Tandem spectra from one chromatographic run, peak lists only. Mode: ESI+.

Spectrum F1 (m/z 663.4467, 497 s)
strong (>30%): 117.095 175.137 375.199 103.044 157.126 607.364 186.130 233.177 87.050 99.085 157.105 433.250 635.441 115.080 81.036 215.149 389.253 491.284 549.327 317.161
medium (5-30%): 447.297 197.116 331.207 661.456 634.935 659.947 371.239 313.196

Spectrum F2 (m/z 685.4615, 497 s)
strong (>30%): 117.096 175.137 233.179 157.128 131.076 361.188 419.226 593.360 535.310 651.399 99.085 447.297 87.050 625.407 389.257
medium (5-30%): 285.132 81.037 594.357 59.056 108.091 313.205 177.112 205.106 103.043 682.452 331.210

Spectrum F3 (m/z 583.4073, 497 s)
strong (>30%): 389.258 117.094 505.331 447.296 313.199 563.376 233.179 133.091 157.127 581.355 331.208 175.137 503.310 545.370 371.245 506.335 429.284 580.342 186.128

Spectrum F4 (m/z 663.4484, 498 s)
strong (>30%): 117.096 660.427 175.138 99.086 103.044 157.130 433.244
medium (5-30%): 607.367 131.076 447.284 549.333 255.164 389.244 331.210 634.441 157.106 660.760 313.200 115.081 609.392 659.945 233.177 505.335

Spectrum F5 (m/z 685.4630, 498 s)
strong (>30%): 175.137 117.097 87.048 131.076 157.108 233.178 186.128 99.086 389.256 419.231 361.184 447.291 535.316 651.397 630.074
medium (5-30%): 331.214

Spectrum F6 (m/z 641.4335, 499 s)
strong (>30%): 175.138 233.178 117.059 117.095 612.924 581.388 621.389 389.215 612.424 505.336 313.203 586.061 605.404 505.304 429.287 563.336 582.060 331.212 186.127 447.263 157.123

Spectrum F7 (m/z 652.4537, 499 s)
strong (>30%): 117.097 649.408 175.137 650.747 650.420 157.122 433.245 650.073 447.296
medium (5-30%): 619.410 491.284 596.047 233.174 505.334 648.912 596.739

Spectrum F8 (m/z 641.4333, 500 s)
strong (>30%): 612.419 175.136 117.096 612.909 233.179 117.058 157.128 389.212 563.337 505.299 581.381 389.257
medium (5-30%): 447.298 115.081 613.417 89.067 157.109 447.252 636.399 419.268 186.129 133.091

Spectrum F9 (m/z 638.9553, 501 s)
strong (>30%): 117.096 175.137 612.418 635.936 157.128 635.417 505.297 233.179 635.730 447.259 621.384 636.064 389.226 115.078 563.354 581.244
medium (5-30%): 176.137 133.091 637.401 117.060 503.300 331.176 581.383 87.051 103.043 612.925 173.121 419.277 542.254

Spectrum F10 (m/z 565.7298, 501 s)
strong (>30%): 117.096 175.135 553.321 447.292 554.322 313.200 133.091 331.211 145.088 389.251
medium (5-30%): 245.229 346.204 437.239 462.781 563.368 155.015 87.048

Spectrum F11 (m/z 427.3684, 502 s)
strong (>30%): 165.095
medium (5-30%): 149.100 205.125 163.116 191.110 177.094 203.110 166.098 137.100 175.116 219.140
weak (<5%): 109.107 95.091 187.114 135.084

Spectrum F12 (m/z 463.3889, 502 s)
strong (>30%): 165.095
medium (5-30%): 427.360 205.125 191.110 149.100 177.095 166.098 428.363 163.115 231.141 203.110 219.140
weak (<5%): 203.146

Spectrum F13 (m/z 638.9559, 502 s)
strong (>30%): 581.249 117.095 635.430 175.135 525.177 393.091 637.310
medium (5-30%): 582.255 447.258 635.734 313.206 612.427 635.939 117.059 505.339 337.025 447.292 636.070 157.111 389.225 485.357 389.259 563.338 505.293 612.920 636.405 177.113 186.132 89.064 239.050 87.050 469.128 621.379 331.174 233.176 215.127

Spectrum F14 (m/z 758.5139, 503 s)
strong (>30%): 117.095 175.136 186.127 157.107 389.249 739.447 99.084 233.179 157.127 507.285 681.404 623.364 565.321
medium (5-30%): 485.354 158.079 391.198 103.044 505.334 331.209 333.154 291.219 447.298 313.202 449.236 207.125 108.091 487.328 137.112 429.280 624.358 371.245 679.452 87.050 273.190 508.283 682.410

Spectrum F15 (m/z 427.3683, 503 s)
strong (>30%): 165.095
medium (5-30%): 177.095 166.099 191.111 149.100 205.125 163.117 219.142 203.109 137.101 175.114
weak (<5%): 109.106

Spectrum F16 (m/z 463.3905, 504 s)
strong (>30%): 165.095
medium (5-30%): 427.358 205.126 191.111 177.095 149.099 428.364 163.115 203.109 231.142 166.099 175.115
weak (<5%): 219.140 206.127

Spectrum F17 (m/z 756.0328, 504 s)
strong (>30%): 752.504 117.096 175.137 753.004 233.178 115.080 752.003
medium (5-30%): 157.126 389.258 447.290 157.108 99.086 131.075 753.490 186.128 681.395 103.045 449.234 158.079 87.049 108.091 313.200 623.358 391.195 739.449 235.123 507.279 565.320 682.409 390.253 448.300 485.366 563.383 176.139 505.331 487.324

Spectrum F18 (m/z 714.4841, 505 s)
strong (>30%): 117.095 175.137 186.128 157.107 389.254 233.178 709.436 477.269 651.390 157.126 419.226 447.292 710.434 361.188 505.334 103.042 313.202
medium (5-30%): 118.099 147.070 331.210 593.349 535.306 99.085 115.080 390.259 652.399 205.113 371.236 308.297 291.217 685.472 215.150 545.371 177.118 685.972 429.283

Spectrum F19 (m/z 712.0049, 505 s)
strong (>30%): 117.096 175.137 233.177 186.128 419.227 477.278 361.185 709.434 157.127 103.045 535.310 651.394 447.294 593.348
medium (5-30%): 87.050 205.114 291.219 99.084 115.078 166.131 710.435 505.336 157.104 118.100 147.069 563.381 594.359 331.211 389.243 255.160 215.146 390.256 485.354 708.477 303.148 79.070

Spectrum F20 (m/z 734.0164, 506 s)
strong (>30%): 117.096 175.137 730.490 233.177 115.080 99.084 637.379 186.128 505.339 157.125
medium (5-30%): 313.200 389.253 103.044 157.110 447.294 730.992 695.424 521.295 108.091 563.381 347.170 331.216 463.250 215.148 729.994 291.218 679.454 87.050 579.328 137.109 621.421 163.099 707.988 234.180 503.323 371.238

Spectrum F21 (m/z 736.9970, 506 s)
strong (>30%): 117.096 175.137 447.295 87.048 233.178 157.128 505.338 186.130 389.254 735.473 108.090 637.378 99.086 81.037 115.079
medium (5-30%): 695.411 331.211 521.296 313.201 157.106 347.170 621.423 563.376 429.284 291.224 405.212 463.258 255.159 707.478 234.184 165.088 177.120 409.264 679.463 467.314 580.338

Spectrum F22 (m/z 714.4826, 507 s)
strong (>30%): 117.095 175.136 651.393 389.253 709.440 233.178 103.044 477.264 157.126 186.127
medium (5-30%): 419.227 447.296 361.184 157.107 535.301 313.202 505.334 115.080 87.048 593.347 99.083 331.213 371.242 563.380 621.431 429.281 101.101 710.440 133.089 390.268 685.967 255.155 205.110 89.067 158.129 652.396

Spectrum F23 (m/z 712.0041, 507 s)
strong (>30%): 117.095 175.137 709.446 708.479 709.129 708.805 233.179 535.303 157.126 389.250 477.266 593.353
medium (5-30%): 99.085 651.385 147.070 108.091 419.227 186.126 447.293 103.043 710.449 371.243 331.209 361.188 709.797 505.332 133.089 137.112 291.219 707.983 708.969 313.210 115.080 594.366 652.398 118.099

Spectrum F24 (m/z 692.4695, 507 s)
strong (>30%): 117.096 175.137 433.241 607.371 331.211 103.043 233.177 157.108 447.298 549.326 99.085 665.412
medium (5-30%): 87.049 389.254 491.279 215.147 608.367 375.203 133.091 115.078 563.384 255.159 313.201 689.445 179.100 506.339 197.117 161.087 429.284 666.407 492.286 186.128 630.085

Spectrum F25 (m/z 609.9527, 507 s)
strong (>30%): 117.095 447.293 233.180 505.337 389.252 175.137 606.385 563.378 606.718
medium (5-30%): 108.092 313.202 157.109 331.209 186.128 371.237 583.330 157.127 429.283 506.335 99.086 448.303 255.159 390.258 369.347 564.368 133.088 115.080 87.049 503.315 607.050 525.292 606.050 314.204

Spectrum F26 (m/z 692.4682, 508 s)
strong (>30%): 117.096 99.085 175.137 103.043 186.128 491.281 665.404
medium (5-30%): 549.325 157.108 389.258 313.202 607.370 375.199 447.297 161.086 115.080 505.336 433.235 663.445 233.176 87.049 89.066 81.035 664.469 331.208 101.100 255.158 487.331 608.362 371.243 357.276 634.741

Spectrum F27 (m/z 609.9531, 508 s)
strong (>30%): 369.355 389.254 117.096 505.337
medium (5-30%): 606.387 563.376 370.360 447.297 175.138 203.181 331.213 606.715 189.169 157.127 133.094 217.199 179.183 205.198 313.204 233.179 371.243 149.136 99.084 445.277 233.230 95.091 186.128 215.152 448.301 121.107 157.107 390.254 583.337 485.368 137.136 176.144

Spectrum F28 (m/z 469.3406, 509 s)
strong (>30%): 187.040
medium (5-30%): 188.044

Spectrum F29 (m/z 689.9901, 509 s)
strong (>30%): 117.096 175.137 686.458 99.085 686.972 103.045 607.369 491.278 133.091
medium (5-30%): 233.179 433.243 549.332 115.079 630.421 389.256 635.095 447.299 157.129 685.972 226.036 255.159 161.081 186.128 157.104 687.481 447.261 665.419 505.342 630.073 87.049

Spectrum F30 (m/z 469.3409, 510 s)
strong (>30%): 187.040
medium (5-30%): 188.046 205.050

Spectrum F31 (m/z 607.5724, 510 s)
strong (>30%): 369.354
medium (5-30%): 370.356 189.168 175.136 606.055 117.096 257.230 205.199 285.264 149.137 389.254 217.199 259.247 179.181 203.185 121.107 505.339 135.121 95.091 605.425 109.105 151.150 123.122 163.154 371.249 563.379 161.137 243.213 525.290 201.166 89.063 165.170 177.163 447.290 229.197 191.180

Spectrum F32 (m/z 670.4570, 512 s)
strong (>30%): 117.096 175.137 233.178 389.253 447.262 99.087 186.128 505.298 641.434 505.338 641.939 621.382 157.106
medium (5-30%): 157.124 563.343 175.103 313.202 371.241 117.060 331.206 177.116 115.080 255.156 234.180 87.049 81.037 390.265 506.341 215.146 445.277 487.325 667.407

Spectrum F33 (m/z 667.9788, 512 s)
strong (>30%): 665.100 664.763 665.435 175.137 117.097 233.182
medium (5-30%): 664.445 447.259 665.775 313.206 505.302 108.091 641.442 389.249 99.086 666.099 157.125 186.128 621.387 331.207 389.222 157.107 641.952 118.100 664.966 115.080 563.368 133.091 371.239 506.304 512.324 291.220 448.271 429.292 561.362 622.407

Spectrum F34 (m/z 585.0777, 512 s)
strong (>30%): 117.097 389.253 133.092 505.334 313.203 175.138 447.292 331.213 433.258 233.179 553.323 578.372 563.381 583.389 462.284 437.234 491.301 520.324 550.349 157.107 582.036
medium (5-30%): 495.276 177.115 371.243 582.374 346.200

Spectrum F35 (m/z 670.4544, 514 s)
strong (>30%): 117.096 233.177 447.292 610.076 389.256 505.300 186.128 115.080 447.259 389.216 610.401 313.205 563.362 621.389 175.139 641.436
medium (5-30%): 331.209 175.104 99.085 641.935 157.108 622.399 89.064 177.118 117.061 157.128 87.049 448.264 535.347 564.356 331.179

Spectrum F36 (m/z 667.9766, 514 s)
strong (>30%): 665.099 665.433 664.765 664.453 117.095 664.954 665.772
medium (5-30%): 641.441 447.295 175.135 389.254 186.127 447.262 641.931 233.177 610.414 610.077 563.375 87.049 505.346 563.346 621.389 131.076 157.128 371.229 108.091 605.407 89.065 157.106 255.159 642.441 115.081 505.302 610.739

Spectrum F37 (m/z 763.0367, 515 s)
strong (>30%): 117.095 175.136 759.514 389.255 233.178 760.014 505.341 157.127 99.085 521.297
medium (5-30%): 313.203 103.045 759.859 753.461 186.128 579.336 405.211 347.168 447.290 695.424 754.466 215.149 191.096 115.080 159.141 390.261 291.221 157.109 637.376 760.514 133.091 87.049 463.254 759.001 165.086 244.168

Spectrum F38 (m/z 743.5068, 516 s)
strong (>30%): 117.096 175.137 157.126 389.253 447.292 233.175 186.128 313.201 419.225 157.107 535.312 709.434 651.395 593.351 99.086
medium (5-30%): 477.269 103.043 505.334 563.376 737.505 331.214 429.286 291.219 371.239 710.438 81.037 621.420 467.310 115.079 361.188 176.140 215.147 652.393 166.133

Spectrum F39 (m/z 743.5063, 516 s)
strong (>30%): 117.095 175.137 389.253 447.294 233.178 157.126 103.043 313.201
medium (5-30%): 186.127 99.085 563.377 651.394 593.351 115.080 709.432 157.109 477.267 535.309 505.332 361.186 419.227 621.415 679.466 448.294 737.497 87.050 331.210 371.242 291.221 147.070 564.376 652.394 108.092 255.159

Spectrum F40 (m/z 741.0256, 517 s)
strong (>30%): 117.095 175.136 447.300 233.176 389.254 157.126 103.044 186.129
medium (5-30%): 419.226 563.375 505.333 737.498 467.311 115.081 157.109 409.271 361.186 496.330 99.086 205.110 651.392 593.348 525.352 390.258 679.460 554.377 331.212 108.091 409.775 709.440 137.111 313.204 496.833 438.289 215.145 738.508

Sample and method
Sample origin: Mus musculus
MS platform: impact
Study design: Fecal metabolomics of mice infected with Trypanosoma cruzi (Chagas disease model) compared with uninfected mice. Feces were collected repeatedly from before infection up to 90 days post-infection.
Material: feces
Latitude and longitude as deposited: 32.84 N, 117.26 W
Extract: 50% methanol
Time: day 3 post-infection
Infection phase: post
Health: healthy
Method: LC-MS C18 positive ESI, maXis Impact
Treatment: uninfected control
